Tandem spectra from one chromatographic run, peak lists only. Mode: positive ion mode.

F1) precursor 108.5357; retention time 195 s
BEGIN PEAKS
{87.0020, 100}
{96.0072, 56}
{82.0676, 54}
{98.0121, 46}
END PEAKS

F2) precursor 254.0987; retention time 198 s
BEGIN PEAKS
{214.0649, 100}
{214.0154, 94}
{139.1477, 91}
{152.9702, 88}
{115.9484, 84}
{196.0833, 84}
{151.0950, 81}
{96.0949, 70}
{203.0844, 70}
{97.0991, 62}
{172.0953, 61}
{209.1145, 61}
{183.9832, 41}
{254.1025, 39}
{198.8067, 28}
{105.0682, 25}
{217.0331, 9}
END PEAKS

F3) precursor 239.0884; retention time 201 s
BEGIN PEAKS
{239.0889, 100}
{200.0814, 6}
{175.1085, 5}
{109.1042, 5}
{202.1196, 5}
{221.1201, 5}
{105.0724, 4}
{133.0878, 4}
{201.0358, 4}
{198.9582, 4}
{154.9336, 4}
{158.0820, 4}
{195.0936, 4}
{123.1178, 3}
{151.1122, 3}
{224.0384, 3}
{132.1058, 3}
{220.0631, 3}
END PEAKS

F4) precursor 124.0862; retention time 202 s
BEGIN PEAKS
{124.0849, 100}
{91.0305, 68}
END PEAKS

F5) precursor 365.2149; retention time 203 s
BEGIN PEAKS
{305.1820, 100}
{245.1486, 45}
{246.1561, 26}
{306.1810, 26}
{273.2052, 22}
{310.2223, 21}
{268.0513, 19}
{194.1146, 19}
{363.0008, 19}
{236.9697, 18}
{308.1111, 18}
{267.1180, 18}
{173.1175, 17}
{349.1985, 17}
{365.2167, 17}
{328.2245, 17}
{207.9719, 17}
{195.1185, 16}
END PEAKS

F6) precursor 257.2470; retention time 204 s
BEGIN PEAKS
{257.2437, 100}
{145.1196, 52}
{246.0144, 46}
{95.0841, 44}
{216.9919, 44}
{247.0882, 39}
{183.1014, 36}
{135.1180, 34}
{210.0641, 34}
{214.9907, 34}
{139.1077, 27}
{150.1313, 25}
{163.0999, 22}
{233.9405, 22}
{129.1068, 7}
END PEAKS

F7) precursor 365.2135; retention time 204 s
BEGIN PEAKS
{173.0834, 100}
{245.1469, 88}
{349.1923, 67}
{257.1441, 62}
{217.1106, 60}
{358.1913, 59}
{253.0799, 52}
{172.9684, 48}
{155.0720, 47}
{151.0950, 46}
{176.0698, 46}
{184.0964, 46}
{246.1485, 45}
{247.1444, 45}
{168.8880, 44}
{363.1835, 43}
{294.0693, 41}
{262.0381, 39}
END PEAKS

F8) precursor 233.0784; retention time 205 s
BEGIN PEAKS
{217.1078, 100}
{173.0783, 39}
{172.0963, 32}
{155.0709, 30}
{214.9937, 26}
{111.0438, 24}
{197.1173, 24}
{87.0416, 23}
{147.0442, 23}
{211.0334, 22}
{123.0768, 20}
{191.9575, 20}
{140.9497, 19}
{199.8733, 17}
{229.1703, 16}
{142.0185, 15}
{200.1713, 13}
{209.8625, 11}
END PEAKS

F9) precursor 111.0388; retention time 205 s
BEGIN PEAKS
{99.0113, 100}
{91.0229, 94}
{97.0256, 85}
{99.1272, 43}
{99.9324, 29}
END PEAKS

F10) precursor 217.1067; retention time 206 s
BEGIN PEAKS
{217.1041, 100}
{173.0786, 54}
{155.0733, 42}
{111.0427, 36}
{149.0227, 23}
{193.0636, 23}
{183.0956, 20}
{151.9736, 19}
{174.0801, 18}
{93.0770, 18}
{184.9877, 17}
{199.0927, 17}
{194.9408, 16}
{131.9801, 16}
{158.0795, 16}
{172.9946, 15}
{135.0950, 15}
{198.1514, 14}
END PEAKS

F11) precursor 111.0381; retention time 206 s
BEGIN PEAKS
{87.0041, 100}
{97.0266, 52}
{88.0241, 40}
{96.0072, 24}
{98.9848, 11}
{99.0204, 5}
END PEAKS

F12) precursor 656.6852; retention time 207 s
BEGIN PEAKS
{656.6934, 100}
{646.7310, 45}
{531.7919, 43}
{341.0645, 42}
{331.1554, 38}
{606.9784, 38}
{168.9966, 36}
{533.3242, 36}
{582.1856, 36}
{268.0708, 36}
{297.0564, 36}
{253.0959, 35}
{187.1026, 34}
{132.1011, 34}
{299.9174, 33}
{300.9200, 32}
{384.7232, 32}
{595.1161, 32}
END PEAKS

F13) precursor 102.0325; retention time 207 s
BEGIN PEAKS
{88.0229, 100}
{87.9092, 53}
{97.0251, 51}
{87.9577, 47}
{79.0170, 44}
{89.0686, 30}
{89.0517, 22}
END PEAKS

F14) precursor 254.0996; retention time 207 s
BEGIN PEAKS
{172.0976, 100}
{194.0758, 64}
{254.1009, 62}
{243.1264, 50}
{185.1499, 49}
{85.1045, 48}
{80.9441, 43}
{237.1625, 41}
{89.0105, 40}
{193.1760, 39}
{87.0409, 36}
{252.1543, 36}
{195.0935, 35}
{219.1438, 35}
{235.1615, 35}
{195.1324, 31}
{137.1336, 28}
{173.1018, 27}
END PEAKS

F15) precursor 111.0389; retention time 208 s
BEGIN PEAKS
{88.0211, 100}
{99.0112, 76}
{87.0075, 48}
{91.0210, 25}
{96.0052, 21}
END PEAKS

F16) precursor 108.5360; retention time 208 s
BEGIN PEAKS
{78.0006, 100}
{97.0266, 96}
{87.0012, 85}
{95.0144, 85}
{93.0712, 72}
END PEAKS

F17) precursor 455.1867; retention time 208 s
BEGIN PEAKS
{239.0872, 100}
{270.1644, 94}
{213.0829, 48}
{223.2712, 45}
{254.1216, 41}
{201.1315, 39}
{274.0469, 39}
{314.2231, 37}
{421.0686, 37}
{203.0447, 36}
{359.2344, 36}
{444.3644, 34}
{151.1023, 34}
{140.0668, 33}
{355.2179, 33}
{449.0617, 32}
{297.7146, 32}
{379.2566, 32}
END PEAKS

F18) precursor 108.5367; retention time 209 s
BEGIN PEAKS
{87.0057, 100}
{99.1174, 39}
{81.0318, 23}
END PEAKS

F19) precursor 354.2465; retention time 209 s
BEGIN PEAKS
{354.2477, 100}
{332.2162, 24}
{259.0527, 20}
{234.1140, 19}
{338.2232, 19}
{87.0465, 19}
{129.0981, 19}
{133.0831, 19}
{117.0922, 18}
{174.1286, 18}
{239.0921, 18}
{101.0484, 18}
{103.0744, 18}
{151.0120, 18}
{169.9982, 18}
{199.1012, 18}
{264.7095, 17}
{319.1972, 17}
END PEAKS

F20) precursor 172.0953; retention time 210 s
BEGIN PEAKS
{155.1117, 100}
{137.0638, 94}
{130.9680, 83}
{162.0684, 83}
{154.9608, 80}
{131.9709, 69}
{148.9766, 65}
{155.9770, 52}
{127.0641, 9}
END PEAKS

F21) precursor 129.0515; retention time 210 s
BEGIN PEAKS
{129.0527, 100}
{101.0304, 89}
END PEAKS

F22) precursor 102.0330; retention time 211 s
BEGIN PEAKS
{97.0292, 100}
{79.0158, 83}
{88.0235, 58}
{84.9596, 42}
{97.0952, 18}
END PEAKS

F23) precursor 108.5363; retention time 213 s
BEGIN PEAKS
{98.0134, 100}
{87.0076, 88}
{107.0171, 82}
{100.0278, 17}
END PEAKS

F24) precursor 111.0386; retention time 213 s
BEGIN PEAKS
{97.0266, 100}
{88.0229, 89}
{91.0229, 76}
{79.0166, 40}
{95.9098, 40}
{96.0130, 40}
{99.0125, 40}
{109.0378, 35}
{87.0017, 31}
{93.0367, 26}
{88.1125, 16}
{100.9924, 16}
END PEAKS

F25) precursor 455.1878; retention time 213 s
BEGIN PEAKS
{239.0872, 100}
{133.0866, 36}
{191.1102, 36}
{286.9946, 35}
{453.2758, 32}
{86.0958, 30}
{115.0746, 30}
{164.9254, 29}
{361.2341, 28}
{421.1952, 27}
{110.0719, 26}
{277.1591, 24}
{400.9834, 23}
{194.1284, 23}
{379.1947, 22}
{201.1090, 22}
{324.0815, 22}
{249.0358, 21}
END PEAKS

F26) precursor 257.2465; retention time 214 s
BEGIN PEAKS
{257.2443, 100}
{165.0914, 41}
{103.0788, 39}
{199.1236, 39}
{140.0708, 37}
{170.0838, 34}
{195.0991, 33}
{163.1457, 31}
{177.1637, 31}
{89.0555, 28}
{147.1238, 28}
{226.0543, 28}
{240.1414, 28}
{232.2229, 27}
{246.9727, 27}
{187.1679, 26}
{203.1071, 25}
{198.1402, 24}
END PEAKS

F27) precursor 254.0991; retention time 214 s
BEGIN PEAKS
{254.0969, 100}
{103.0707, 37}
{87.0465, 36}
{218.1151, 35}
{237.0830, 34}
{213.1149, 33}
{194.0786, 32}
{154.0934, 31}
{172.0909, 30}
{203.0221, 27}
{186.1087, 27}
{135.1112, 26}
{113.1337, 25}
{195.1016, 25}
{238.0113, 23}
{239.1843, 22}
{248.0016, 22}
{189.9714, 22}
END PEAKS

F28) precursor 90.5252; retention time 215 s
BEGIN PEAKS
{88.0212, 100}
{79.0167, 42}
{90.5285, 41}
{78.9940, 38}
{79.2221, 17}
END PEAKS

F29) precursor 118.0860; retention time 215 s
BEGIN PEAKS
{118.0863, 100}
{104.0863, 5}
END PEAKS

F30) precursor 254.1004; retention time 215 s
BEGIN PEAKS
{172.0957, 100}
{181.0558, 57}
{169.0974, 46}
{206.8925, 44}
{155.0053, 43}
{231.9409, 40}
{95.0842, 40}
{137.0801, 40}
{97.0991, 38}
{198.0870, 38}
{234.9482, 35}
{168.0882, 33}
{229.9926, 33}
{239.1474, 33}
{219.2145, 31}
{178.0565, 30}
{252.1417, 30}
{149.1295, 29}
END PEAKS

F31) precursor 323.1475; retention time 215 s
BEGIN PEAKS
{323.1464, 100}
{287.2169, 63}
{145.1006, 59}
{267.2610, 59}
{95.0842, 57}
{239.0828, 55}
{225.1525, 51}
{118.0773, 50}
{265.1365, 49}
{214.8771, 46}
{209.0828, 44}
{245.1734, 42}
{187.1488, 38}
{287.1933, 38}
{116.0662, 37}
{202.1534, 37}
{236.1686, 37}
{221.1998, 36}
END PEAKS

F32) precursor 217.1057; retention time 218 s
BEGIN PEAKS
{217.1045, 100}
{158.0821, 30}
{173.0762, 30}
{111.0424, 29}
{149.1345, 27}
{192.0155, 26}
{176.9271, 26}
{149.0665, 24}
{151.9369, 23}
{155.0722, 22}
{85.0513, 22}
{109.1022, 20}
{158.9756, 19}
{152.0742, 14}
{167.2003, 7}
{174.0777, 7}
END PEAKS

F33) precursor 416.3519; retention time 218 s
BEGIN PEAKS
{416.3503, 100}
{263.1627, 10}
{390.0761, 7}
{182.0927, 7}
{155.0772, 7}
{354.0278, 7}
{375.0143, 6}
{397.1912, 6}
{359.1895, 6}
{153.0932, 6}
{258.8719, 6}
{87.0466, 6}
{149.0228, 5}
{355.2370, 5}
{310.7690, 5}
{225.0185, 5}
{338.1597, 5}
{304.1463, 5}
END PEAKS

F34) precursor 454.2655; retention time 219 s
BEGIN PEAKS
{454.2589, 100}
{239.0893, 66}
{173.0772, 52}
{261.1314, 48}
{283.0881, 35}
{437.2428, 31}
{115.0767, 30}
{361.1209, 29}
{155.0673, 28}
{174.0867, 27}
{212.0831, 27}
{446.1432, 27}
{156.0789, 26}
{217.1041, 26}
{232.1654, 25}
{359.1366, 25}
{280.9482, 25}
{394.2251, 25}
END PEAKS

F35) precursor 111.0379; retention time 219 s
BEGIN PEAKS
{87.0039, 100}
{97.0244, 75}
{88.0230, 62}
{99.0145, 58}
{89.0236, 54}
END PEAKS

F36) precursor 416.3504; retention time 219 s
BEGIN PEAKS
{416.3507, 100}
{171.0808, 14}
{280.6983, 14}
{354.0538, 13}
{399.3193, 13}
{391.2036, 12}
{209.9260, 12}
{370.1945, 10}
{240.9400, 10}
{371.2662, 10}
{414.2611, 10}
{414.3367, 10}
{203.0278, 9}
{227.1196, 9}
{293.1056, 9}
{192.8427, 8}
{256.0807, 8}
{298.1608, 8}
END PEAKS

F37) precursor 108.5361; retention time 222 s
BEGIN PEAKS
{98.5127, 100}
END PEAKS

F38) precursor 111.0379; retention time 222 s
BEGIN PEAKS
{88.0242, 100}
{97.0129, 60}
{98.9432, 54}
{97.0275, 46}
{99.0101, 44}
{96.0032, 43}
{102.0500, 38}
END PEAKS

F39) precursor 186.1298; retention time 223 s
BEGIN PEAKS
{163.1143, 100}
{181.1441, 36}
{133.0991, 32}
{145.1046, 29}
{124.9864, 29}
{186.1284, 28}
{123.0825, 27}
{93.0367, 26}
{181.1232, 26}
{134.0043, 25}
{169.9386, 24}
{162.0152, 22}
{121.0617, 21}
{164.1247, 21}
{180.8392, 17}
{137.0591, 13}
{142.8797, 11}
{125.0953, 6}
END PEAKS

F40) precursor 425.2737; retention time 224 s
BEGIN PEAKS
{103.0779, 100}
{133.0855, 86}
{340.3049, 82}
{366.8475, 79}
{329.1181, 75}
{211.0218, 74}
{117.0943, 69}
{300.8854, 69}
{147.0967, 67}
{173.1305, 67}
{191.1101, 65}
{189.1174, 64}
{423.1965, 64}
{129.0888, 62}
{287.2336, 61}
{333.2205, 61}
{175.0979, 60}
{310.2152, 60}
END PEAKS

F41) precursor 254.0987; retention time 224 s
BEGIN PEAKS
{254.1004, 100}
{232.0532, 53}
{239.1629, 48}
{163.0441, 47}
{169.1206, 44}
{209.1029, 42}
{175.0058, 40}
{172.0936, 36}
{195.0990, 35}
{87.0446, 34}
{234.1383, 31}
{219.0672, 30}
{186.1113, 29}
{99.9861, 28}
{193.0580, 25}
{137.0963, 23}
{137.9192, 22}
{191.0689, 21}
END PEAKS

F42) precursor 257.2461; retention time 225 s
BEGIN PEAKS
{257.2445, 100}
{215.1745, 68}
{196.1060, 41}
{121.0999, 37}
{242.0459, 37}
{247.0665, 37}
{97.0972, 34}
{117.0922, 34}
{202.9995, 34}
{101.0564, 33}
{225.0482, 32}
{205.1008, 31}
{200.2023, 27}
{203.0589, 26}
{175.0717, 26}
{214.1784, 24}
{197.1370, 23}
{240.1599, 21}
END PEAKS

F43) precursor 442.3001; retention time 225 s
BEGIN PEAKS
{442.3014, 100}
{103.0722, 65}
{172.0981, 48}
{229.1794, 33}
{209.1548, 31}
{394.1383, 29}
{156.0789, 28}
{103.0889, 27}
{399.1942, 26}
{139.0516, 25}
{353.2351, 25}
{300.1378, 24}
{425.2153, 24}
{382.1737, 24}
{409.2418, 24}
{239.0891, 23}
{123.0869, 23}
{152.0692, 23}
END PEAKS

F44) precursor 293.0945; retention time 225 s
BEGIN PEAKS
{186.0681, 100}
{170.0605, 87}
{271.8794, 61}
{131.1000, 60}
{132.0669, 59}
{249.1990, 57}
{250.0659, 55}
{260.0951, 55}
{185.9624, 52}
{238.0022, 52}
{160.0627, 49}
{161.0224, 49}
{259.1566, 49}
{165.0863, 48}
{252.1355, 43}
{203.0646, 42}
{236.1106, 42}
{137.0220, 39}
END PEAKS

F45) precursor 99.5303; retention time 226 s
BEGIN PEAKS
{97.0300, 100}
{87.0020, 47}
{88.0230, 39}
END PEAKS

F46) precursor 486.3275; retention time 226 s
BEGIN PEAKS
{486.3268, 100}
{103.0753, 26}
{173.1187, 22}
{147.0990, 14}
{89.0574, 14}
{177.1134, 11}
{87.0458, 10}
{467.2471, 10}
{395.9875, 9}
{483.3164, 9}
{191.1322, 8}
{201.9698, 8}
{301.1098, 8}
{186.1142, 8}
{423.2663, 7}
{221.1407, 7}
{239.0614, 7}
{423.2172, 7}
END PEAKS

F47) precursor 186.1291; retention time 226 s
BEGIN PEAKS
{163.1145, 100}
{186.1326, 81}
{128.0970, 64}
{145.1041, 53}
{119.9728, 52}
{103.0586, 49}
{127.0904, 48}
{95.0183, 47}
{169.1182, 45}
{113.0302, 44}
{138.9859, 44}
{164.1171, 34}
{181.1228, 34}
{86.9575, 33}
{183.1322, 32}
{140.9615, 15}
{145.1365, 14}
END PEAKS

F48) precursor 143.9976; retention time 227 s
BEGIN PEAKS
{121.9669, 100}
{133.9860, 48}
{125.9887, 47}
{84.9588, 45}
{100.0358, 44}
{102.9678, 38}
{91.0267, 32}
{114.9573, 26}
{105.1355, 14}
{90.9091, 7}
END PEAKS

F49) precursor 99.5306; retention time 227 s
BEGIN PEAKS
{97.0296, 100}
{88.0207, 82}
{79.0170, 35}
{96.0013, 32}
{88.0341, 11}
END PEAKS

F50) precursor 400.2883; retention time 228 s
BEGIN PEAKS
{103.0741, 100}
{400.2899, 90}
{131.1113, 38}
{383.2545, 35}
{132.1102, 28}
{87.0828, 28}
{211.9874, 28}
{309.1971, 28}
{107.0725, 26}
{341.2663, 26}
{384.2709, 26}
{274.0238, 25}
{381.2567, 25}
{89.0629, 24}
{321.1855, 24}
{357.1236, 24}
{157.0986, 24}
{174.1075, 24}
END PEAKS

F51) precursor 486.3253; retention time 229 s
BEGIN PEAKS
{486.3267, 100}
{245.0675, 47}
{417.1535, 47}
{219.0466, 46}
{305.1799, 43}
{341.2247, 43}
{166.1248, 40}
{407.2424, 40}
{463.5500, 40}
{439.1874, 38}
{332.2233, 37}
{445.1692, 36}
{260.8520, 35}
{424.2604, 35}
{251.1419, 34}
{298.0816, 34}
{268.1553, 33}
{367.7161, 33}
END PEAKS

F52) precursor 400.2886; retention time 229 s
BEGIN PEAKS
{400.2873, 100}
{360.1391, 56}
{383.2078, 54}
{371.0094, 53}
{285.1129, 47}
{175.1247, 43}
{132.1079, 41}
{90.0487, 40}
{330.1106, 40}
{356.9959, 38}
{228.8844, 37}
{351.1419, 36}
{301.9242, 35}
{384.3333, 35}
{331.2059, 31}
{232.9868, 30}
{305.0653, 30}
{336.9321, 29}
END PEAKS

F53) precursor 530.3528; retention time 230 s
BEGIN PEAKS
{530.3525, 100}
{103.0761, 14}
{147.1026, 11}
{148.1020, 10}
{173.1138, 9}
{129.0899, 9}
{503.2720, 6}
{382.1930, 6}
{133.0859, 5}
{252.1291, 5}
{362.1453, 5}
{385.2498, 5}
{191.1239, 5}
{117.0890, 5}
{320.8722, 5}
{317.1795, 5}
{451.5085, 5}
{245.1547, 5}
END PEAKS

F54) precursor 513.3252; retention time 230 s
BEGIN PEAKS
{147.1033, 100}
{89.0630, 47}
{148.1092, 36}
{473.7840, 34}
{330.8841, 33}
{323.1982, 32}
{415.0734, 32}
{184.0911, 31}
{214.0852, 29}
{175.1058, 28}
{243.1729, 28}
{362.2398, 28}
{435.1765, 28}
{166.0839, 28}
{177.1107, 26}
{235.1249, 26}
{434.0907, 26}
{244.1690, 25}
END PEAKS

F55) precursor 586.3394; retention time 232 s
BEGIN PEAKS
{217.1082, 100}
{586.3438, 97}
{181.0905, 77}
{218.1061, 66}
{465.2250, 63}
{239.0335, 61}
{261.1298, 59}
{133.0831, 54}
{341.2149, 54}
{155.0690, 53}
{306.1704, 53}
{434.1402, 53}
{269.0512, 51}
{345.1701, 51}
{524.2636, 51}
{575.5324, 51}
{109.1000, 50}
{451.0943, 48}
END PEAKS

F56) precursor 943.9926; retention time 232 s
BEGIN PEAKS
{943.9919, 100}
{764.9738, 33}
{619.9271, 32}
{681.9485, 29}
{804.9377, 29}
{193.0441, 26}
{741.0054, 26}
{940.5240, 26}
{853.4230, 25}
{268.1683, 25}
{856.1082, 25}
{644.0490, 23}
{811.8672, 23}
{417.1716, 22}
{443.2502, 22}
{767.8410, 22}
{923.3378, 22}
{793.0757, 20}
END PEAKS

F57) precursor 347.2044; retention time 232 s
BEGIN PEAKS
{347.2055, 100}
{287.1808, 45}
{123.0779, 40}
{153.0365, 38}
{345.2218, 37}
{288.9139, 35}
{307.1730, 35}
{288.2250, 33}
{101.0603, 32}
{210.0814, 32}
{244.1689, 32}
{285.0881, 31}
{302.0201, 31}
{245.1617, 30}
{249.1423, 30}
{322.9050, 30}
{149.9803, 29}
{239.0765, 29}
END PEAKS

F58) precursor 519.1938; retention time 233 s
BEGIN PEAKS
{519.1930, 100}
{317.1015, 15}
{348.8102, 14}
{144.0750, 13}
{351.1270, 13}
{397.2421, 13}
{310.7826, 12}
{98.1007, 12}
{485.3241, 12}
{247.1913, 12}
{283.1079, 12}
{292.2008, 12}
{348.2238, 12}
{163.0771, 11}
{255.1175, 11}
{415.1056, 11}
{419.2430, 11}
{215.0811, 11}
END PEAKS

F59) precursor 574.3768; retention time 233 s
BEGIN PEAKS
{574.3786, 100}
{103.0748, 56}
{435.0810, 15}
{409.1892, 15}
{279.1914, 14}
{389.0319, 14}
{418.2829, 14}
{173.1227, 13}
{228.1602, 13}
{129.0913, 12}
{147.1033, 12}
{482.3463, 12}
{513.1468, 11}
{543.8099, 11}
{558.3368, 11}
{89.0611, 11}
{177.1083, 11}
{101.0583, 11}
END PEAKS

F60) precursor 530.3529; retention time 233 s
BEGIN PEAKS
{530.3513, 100}
{115.0404, 58}
{129.0933, 52}
{380.6553, 52}
{417.0398, 46}
{231.1244, 44}
{239.0858, 44}
{519.2098, 43}
{519.0060, 41}
{122.0282, 40}
{527.1351, 40}
{250.8553, 39}
{448.9900, 39}
{528.3408, 39}
{451.4829, 38}
{511.7807, 37}
{191.1183, 37}
{130.0935, 35}
END PEAKS

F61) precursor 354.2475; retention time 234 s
BEGIN PEAKS
{354.2486, 100}
{147.0988, 60}
{103.0758, 53}
{235.1523, 29}
{191.1266, 21}
{325.1344, 21}
{195.1379, 20}
{260.1494, 20}
{240.1259, 20}
{241.1003, 19}
{139.0726, 18}
{314.2111, 18}
{117.0900, 17}
{244.0664, 17}
{251.7819, 17}
{312.2212, 17}
{352.1335, 17}
{335.1866, 17}
END PEAKS

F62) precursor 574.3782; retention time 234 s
BEGIN PEAKS
{574.3802, 100}
{103.0742, 29}
{471.1523, 20}
{239.1258, 17}
{311.1928, 15}
{120.0795, 15}
{252.1164, 15}
{348.2498, 15}
{565.7738, 14}
{561.4838, 13}
{341.2260, 13}
{467.3886, 13}
{217.1443, 12}
{569.2119, 12}
{406.1669, 11}
{342.1556, 11}
{319.2362, 11}
{336.1882, 11}
END PEAKS

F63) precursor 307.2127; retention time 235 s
BEGIN PEAKS
{245.1494, 100}
{205.1775, 70}
{161.0979, 67}
{264.1975, 61}
{305.1658, 61}
{247.1805, 58}
{159.1133, 57}
{243.0581, 48}
{204.1395, 45}
{221.2027, 44}
{105.0641, 42}
{204.1743, 41}
{248.1862, 41}
{246.1479, 39}
{147.1165, 38}
{150.1240, 38}
{173.1541, 35}
{205.1348, 35}
END PEAKS

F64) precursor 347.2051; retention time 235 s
BEGIN PEAKS
{347.2016, 100}
{149.0906, 36}
{338.1045, 35}
{187.0889, 34}
{286.1902, 32}
{318.0899, 32}
{169.0896, 31}
{121.0989, 30}
{120.9939, 29}
{175.1399, 29}
{302.0106, 26}
{305.1348, 26}
{287.1689, 26}
{165.1245, 25}
{328.2495, 23}
{275.1933, 22}
{325.1989, 21}
{220.0127, 21}
END PEAKS

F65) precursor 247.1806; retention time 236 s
BEGIN PEAKS
{247.1825, 100}
{219.0996, 66}
{165.1373, 49}
{229.2154, 48}
{142.0895, 41}
{107.0849, 39}
{196.0387, 38}
{172.0963, 37}
{101.0663, 36}
{228.9987, 33}
{229.1479, 31}
{139.1077, 30}
{204.1707, 26}
{241.1034, 26}
{130.1661, 5}
END PEAKS

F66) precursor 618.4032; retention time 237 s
BEGIN PEAKS
{618.4078, 100}
{163.1457, 32}
{299.1810, 31}
{288.2285, 26}
{341.9388, 26}
{87.0446, 23}
{103.0755, 21}
{616.3491, 20}
{372.1476, 20}
{235.1646, 19}
{487.1698, 19}
{305.1800, 18}
{540.0049, 18}
{441.1060, 18}
{105.9237, 18}
{173.1096, 18}
{339.0886, 18}
{394.8568, 17}
END PEAKS

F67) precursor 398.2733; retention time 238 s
BEGIN PEAKS
{398.2755, 100}
{103.0749, 41}
{147.0995, 38}
{303.1726, 16}
{87.0484, 16}
{235.1615, 15}
{272.9128, 14}
{276.1539, 14}
{148.0995, 13}
{263.1883, 13}
{233.9863, 13}
{131.1045, 13}
{159.1008, 13}
{133.0854, 12}
{191.1239, 12}
{161.0929, 12}
{173.1096, 12}
{185.0715, 12}
END PEAKS

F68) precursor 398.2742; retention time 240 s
BEGIN PEAKS
{398.2727, 100}
{147.1006, 57}
{103.0735, 46}
{129.0889, 19}
{117.0807, 19}
{368.3306, 19}
{333.1737, 18}
{250.0817, 18}
{244.9838, 17}
{247.1541, 16}
{357.0077, 16}
{298.1953, 16}
{323.2020, 16}
{286.2376, 15}
{359.2507, 15}
{281.1716, 14}
{104.0783, 14}
{169.0872, 14}
END PEAKS

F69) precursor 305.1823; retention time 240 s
BEGIN PEAKS
{245.1511, 100}
{305.1797, 35}
{246.1543, 34}
{220.0632, 23}
{286.2040, 15}
{217.0772, 14}
{298.9063, 11}
{205.9930, 11}
{265.0818, 11}
{263.0660, 9}
{247.1323, 8}
{227.1796, 7}
{281.8420, 7}
{241.2056, 4}
END PEAKS

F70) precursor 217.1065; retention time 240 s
BEGIN PEAKS
{217.1029, 100}
{155.0713, 47}
{215.1338, 31}
{199.1382, 28}
{173.0777, 27}
{189.0275, 27}
{130.0914, 26}
{153.0908, 25}
{150.1559, 22}
{177.0871, 21}
{122.0262, 21}
{188.1348, 19}
{111.0376, 10}
END PEAKS

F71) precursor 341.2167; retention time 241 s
BEGIN PEAKS
{341.2156, 100}
{109.0981, 66}
{337.8820, 63}
{234.1264, 57}
{153.0883, 49}
{227.1767, 47}
{262.2187, 46}
{289.2624, 45}
{266.1477, 45}
{177.1294, 44}
{296.1905, 44}
{103.0708, 43}
{225.0185, 43}
{283.0615, 43}
{302.9549, 43}
{162.0305, 41}
{280.2324, 41}
{307.2013, 40}
END PEAKS

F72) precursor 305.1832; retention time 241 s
BEGIN PEAKS
{245.1503, 100}
{305.1790, 23}
{246.1519, 19}
{270.9494, 14}
{153.0981, 12}
{245.1902, 12}
{191.0069, 11}
{216.0620, 11}
{247.1497, 11}
{178.9490, 11}
{231.1398, 10}
{274.1426, 10}
{160.9316, 10}
{275.1705, 10}
{115.0363, 10}
{218.0917, 10}
{244.8873, 9}
{118.0882, 9}
END PEAKS

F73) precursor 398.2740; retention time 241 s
BEGIN PEAKS
{398.2743, 100}
{170.1928, 37}
{382.2787, 35}
{117.0901, 35}
{300.1827, 33}
{303.1901, 32}
{147.0966, 32}
{192.1312, 32}
{135.1136, 31}
{183.1000, 30}
{251.1447, 30}
{363.2169, 30}
{332.2309, 29}
{298.1815, 29}
{103.0732, 28}
{113.0619, 28}
{365.1935, 28}
{265.9887, 27}
END PEAKS

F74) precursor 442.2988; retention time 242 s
BEGIN PEAKS
{442.3004, 100}
{103.0744, 43}
{396.2567, 17}
{226.1052, 16}
{104.1108, 15}
{218.1534, 15}
{118.1162, 14}
{147.1007, 14}
{380.8226, 14}
{399.1348, 14}
{177.1135, 14}
{248.1145, 14}
{363.2624, 13}
{133.0832, 13}
{133.0603, 13}
{258.9742, 13}
{229.1404, 13}
{249.8962, 13}
END PEAKS

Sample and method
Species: Homo sapiens
MS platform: maXis
Material: skin swab, Arm
Time: week 0
Clinical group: healthy
Method: C18 positive ESI, maXis Q-TOF
Treatment: personal products before study
Dataset: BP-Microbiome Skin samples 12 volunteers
